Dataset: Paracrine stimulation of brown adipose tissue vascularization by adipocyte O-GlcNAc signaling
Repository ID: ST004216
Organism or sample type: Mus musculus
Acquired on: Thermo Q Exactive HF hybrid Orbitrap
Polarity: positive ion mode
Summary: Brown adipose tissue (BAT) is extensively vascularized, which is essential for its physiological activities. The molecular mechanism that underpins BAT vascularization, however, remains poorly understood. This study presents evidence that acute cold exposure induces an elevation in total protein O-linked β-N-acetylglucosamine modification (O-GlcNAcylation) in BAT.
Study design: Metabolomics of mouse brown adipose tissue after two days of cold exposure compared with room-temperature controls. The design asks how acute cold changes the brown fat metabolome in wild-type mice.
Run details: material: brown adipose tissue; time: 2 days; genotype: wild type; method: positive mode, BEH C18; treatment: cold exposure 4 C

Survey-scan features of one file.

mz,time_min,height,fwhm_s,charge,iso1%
113.9639,0.06,2.4e6,4,-,-
128.9509,0.26,4.2e6,6,-,-
128.9509,0.34,4.6e6,12,-,-
190.9878,0.36,1.7e6,12,-,-
113.9639,0.37,2.4e6,4,-,-
161.9698,0.43,6.3e5,12,-,-
113.9639,0.44,2.5e6,6,-,-
143.9592,0.44,1.0e6,22,-,-
182.9854,0.46,2.0e6,22,-,-
128.9510,0.47,3.9e6,3,-,-
128.9509,0.49,4.4e6,5,-,-
119.0191,0.51,2.2e6,2,-,-
130.0169,0.51,1.7e6,3,-,-
112.0063,0.51,1.4e6,3,-,-
101.0086,0.51,1.3e6,2,-,-
151.0353,0.51,1.2e6,3,-,-
142.0349,0.51,1.1e6,3,-,-
113.9639,0.53,1.8e6,2,-,-
146.1654,0.53,3.7e5,5,-,-
114.9878,0.54,4.0e6,2,1,13
132.9984,0.54,3.9e6,3,1,2
84.9599,0.54,3.8e6,2,-,-
156.0144,0.54,3.0e6,3,1,5
147.0141,0.54,1.8e6,3,1,13
133.0348,0.54,1.6e6,3,1,12
143.9593,0.54,1.6e6,4,-,-
146.0301,0.54,1.4e6,3,1,11
218.9840,0.54,1.4e6,3,1,24
87.9937,0.54,1.4e6,3,1,7
120.0200,0.54,1.4e6,3,1,9
102.0094,0.54,1.3e6,3,1,9
144.0327,0.54,1.2e6,3,1,18
82.0140,0.54,1.1e6,3,1,14
82.5372,0.54,1.1e6,2,-,-
90.5260,0.54,1.0e6,3,-,-
143.0360,0.54,1.0e6,3,-,-
152.0363,0.54,8.8e5,3,1,12
100.0245,0.54,7.4e5,3,1,15
161.0298,0.54,6.8e5,3,1,15
174.0250,0.54,6.0e5,3,1,11
137.0298,0.54,5.6e5,3,1,16
241.9999,0.54,5.5e5,3,-,-
102.9705,0.54,5.1e5,4,-,-
165.0247,0.54,5.0e5,3,-,-
133.9992,0.54,4.9e5,3,-,-
130.9654,0.54,4.1e5,3,-,-
157.0153,0.54,4.0e5,3,-,-
160.0458,0.54,3.9e5,4,-,-
235.9467,0.54,3.9e5,3,-,-
70.9799,0.54,3.7e5,3,-,-
221.9311,0.54,3.3e5,3,-,-
200.1034,0.54,3.3e5,3,2,23
214.9890,0.54,3.3e5,3,-,-
105.0035,0.55,5.2e6,2,1,13
125.9865,0.55,2.2e6,4,-,-
95.0606,0.55,2.1e6,4,1,5
200.9734,0.55,1.4e6,3,1,23
232.9995,0.55,9.2e5,3,1,22
182.9627,0.55,4.8e5,3,1,20
223.9893,0.55,4.1e5,3,-,-
109.0763,0.56,1.1e6,4,-,-
133.0974,0.56,6.2e5,2,-,-
148.1101,0.56,3.7e5,3,-,-
84.0810,0.57,1.6e6,3,-,-
215.0880,0.57,1.4e6,2,-,-
129.1024,0.57,9.2e5,3,-,-
191.1394,0.57,8.5e5,4,-,-
140.0685,0.57,5.2e5,3,-,-
161.1288,0.57,4.7e5,6,-,-
169.0951,0.58,3.9e6,3,1,7
191.0770,0.58,3.1e6,3,1,6
204.9574,0.58,1.4e6,2,-,-
288.9184,0.58,1.3e6,2,-,-
272.9446,0.58,1.1e6,2,-,-
239.1505,0.58,9.7e5,4,-,-
304.8921,0.58,8.3e5,2,-,-
356.9058,0.58,6.8e5,2,-,-
440.8675,0.58,5.9e5,2,-,-
320.8660,0.58,5.2e5,2,-,-
372.8795,0.58,4.0e5,2,-,-
207.0510,0.59,3.1e6,3,1,7
189.1601,0.59,2.6e6,3,1,10
343.0255,0.59,1.6e6,3,-,-
178.0590,0.59,1.4e6,4,-,-
200.0410,0.59,8.9e5,3,-,-
430.9141,0.59,8.6e5,3,-,-
498.9021,0.59,3.7e5,3,-,-
268.1633,0.59,3.3e5,3,-,-
158.9643,0.59,4.4e6,4,-,-
358.9995,0.59,1.6e6,3,-,-
223.0248,0.59,1.5e6,3,-,-
216.0149,0.59,1.3e6,4,-,-
362.9264,0.59,1.3e6,3,-,-
294.9390,0.59,1.1e6,3,-,-
185.0690,0.59,1.1e6,4,-,-
195.1608,0.59,6.4e5,4,-,-
562.9622,0.59,4.9e5,3,-,-
351.9895,0.59,4.6e5,3,-,-
802.7992,0.59,4.5e5,2,-,-
650.8505,0.59,4.5e5,2,-,-
